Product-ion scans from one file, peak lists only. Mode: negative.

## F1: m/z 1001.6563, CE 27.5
Ion m/z	453.3372	487.3428	469.3321	441.3369	96.9602	454.3406	451.3213	407.3331	437.3062	488.3456
Rel. Int.	100.0	55.5	31.0	16.3	12.4	10.0	8.6	7.1	6.5	5.7

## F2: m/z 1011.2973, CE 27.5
Ion m/z	621.1819	161.0243	135.0452	133.0295	179.0349	487.1454	203.0348	622.1850	151.0400	175.0399
Rel. Int.	100.0	77.6	32.8	26.8	24.4	22.1	14.4	8.4	7.8	5.1

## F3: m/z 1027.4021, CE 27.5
Ion m/z	357.1339	83.0138	561.1970	122.0374	358.1372	137.0607	342.1104	121.0294	221.0816	123.0453
Rel. Int.	100.0	31.7	10.8	7.3	6.8	6.5	5.1	4.7	3.9	3.5

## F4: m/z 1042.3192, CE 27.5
Ion m/z	621.1818	161.0243	135.0452	133.0295	179.0349	487.1455	203.0349	151.0400	622.1847	371.1493
Rel. Int.	100.0	76.5	30.2	26.5	22.7	20.5	12.4	8.2	7.9	5.0

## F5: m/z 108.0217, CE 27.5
Ion m/z	108.0217	50.9905	54.9334	62.8916
Rel. Int.	100.0	0.8	0.8	0.8

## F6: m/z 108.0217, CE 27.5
Ion m/z	108.0217	72.2790	63.6212	55.4029	55.6525
Rel. Int.	100.0	1.4	1.3	1.1	1.1

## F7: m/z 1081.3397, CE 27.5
Ion m/z	609.1453	300.0271	271.0245	301.0345	255.0296	610.1486	151.0035	243.0295	178.9985	272.0292
Rel. Int.	100.0	63.9	32.8	23.9	15.3	9.0	6.3	5.3	3.2	2.0

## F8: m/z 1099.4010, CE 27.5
Ion m/z	357.1339	151.0400	136.0165	161.0244	623.1975	342.1106	358.1372	133.0295	161.0447	135.0451
Rel. Int.	100.0	60.1	39.7	16.3	10.6	8.1	6.5	6.3	4.2	3.6

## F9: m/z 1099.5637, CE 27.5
Ion m/z	627.2091	551.1934	628.2119	495.1674	481.1495	552.1959	586.1701	572.1544	540.1677	536.1697
Rel. Int.	100.0	42.7	14.1	11.9	6.7	5.3	4.3	3.6	3.2	2.4

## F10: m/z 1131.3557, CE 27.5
Ion m/z	161.0243	623.1974	133.0295	135.0452	507.1502	179.0348	475.1241	624.2003	132.0217	203.0349
Rel. Int.	100.0	76.4	39.9	23.0	21.0	14.7	13.7	7.5	3.6	3.5

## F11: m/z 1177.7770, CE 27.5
Ion m/z	455.3525	277.2169	721.4161	456.3559	207.1024	225.1129	253.0922	722.4196	109.0659	235.0821
Rel. Int.	100.0	16.6	11.3	10.8	8.5	2.3	1.9	1.7	1.6	1.3

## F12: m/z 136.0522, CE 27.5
Ion m/z	93.0345	121.0294	108.0213	136.0482	109.0289
Rel. Int.	100.0	16.0	9.4	6.4	5.4

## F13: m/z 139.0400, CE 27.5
Ion m/z	69.7784	139.0395	93.0345	95.0504	100.3624	89.6818	76.5718
Rel. Int.	100.0	46.0	30.5	29.5	22.4	21.3	18.2

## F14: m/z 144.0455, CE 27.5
Ion m/z	144.0454	69.3597	102.0349
Rel. Int.	100.0	2.4	1.0

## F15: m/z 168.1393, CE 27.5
Ion m/z	58.0297	168.1392	125.0245	59.0331	153.0150
Rel. Int.	100.0	10.9	10.7	1.2	1.0

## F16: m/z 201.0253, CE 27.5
Ion m/z	59.0137	201.0253	157.0356	159.0152
Rel. Int.	100.0	18.9	7.4	1.4

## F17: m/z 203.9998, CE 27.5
Ion m/z	61.9883	59.0137	203.9998	60.0171
Rel. Int.	100.0	2.7	1.2	1.0

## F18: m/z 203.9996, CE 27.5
Ion m/z	61.9883	59.0137	60.0171	203.9998
Rel. Int.	100.0	5.2	2.2	1.2

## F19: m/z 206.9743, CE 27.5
Ion m/z	61.9883	206.9744	59.0138	162.9848	192.0430
Rel. Int.	100.0	9.9	1.5	1.5	1.1

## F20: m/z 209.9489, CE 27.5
Ion m/z	61.9883	209.9487
Rel. Int.	100.0	36.1

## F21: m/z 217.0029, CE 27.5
Ion m/z	59.0138	217.0029	174.9924	132.9822	90.9714
Rel. Int.	100.0	34.2	28.4	2.6	1.6

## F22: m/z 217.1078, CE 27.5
Ion m/z	59.0137	69.6358	60.0172	50.8241	95.6065	177.4433	165.6666	66.1174
Rel. Int.	100.0	6.3	1.6	1.3	1.3	1.2	1.1	1.0

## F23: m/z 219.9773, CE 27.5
Ion m/z	61.9883	59.0137	219.9774	160.8417	178.9851
Rel. Int.	100.0	9.1	4.1	1.6	1.0

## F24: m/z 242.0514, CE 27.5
Ion m/z	61.9883	70.0617
Rel. Int.	100.0	3.7

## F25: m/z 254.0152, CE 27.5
Ion m/z	61.9883	59.0137
Rel. Int.	100.0	3.8

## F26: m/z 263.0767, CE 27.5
Ion m/z	59.0138	60.0170	71.5313	170.7152
Rel. Int.	100.0	1.1	1.1	1.0

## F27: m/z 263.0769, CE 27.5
Ion m/z	59.0138
Rel. Int.	100.0

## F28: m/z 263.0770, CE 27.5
Ion m/z	59.0138	69.3161	60.0171
Rel. Int.	100.0	2.2	1.1

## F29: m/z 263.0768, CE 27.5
Ion m/z	59.0138
Rel. Int.	100.0

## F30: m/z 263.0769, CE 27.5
Ion m/z	59.0138	73.0294
Rel. Int.	100.0	1.1

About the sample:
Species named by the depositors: Forsythia viridissima
MS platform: Q Exactive
Title: Reference metabolome of Forsythia viridissima, several tissues, redundant spectra removed
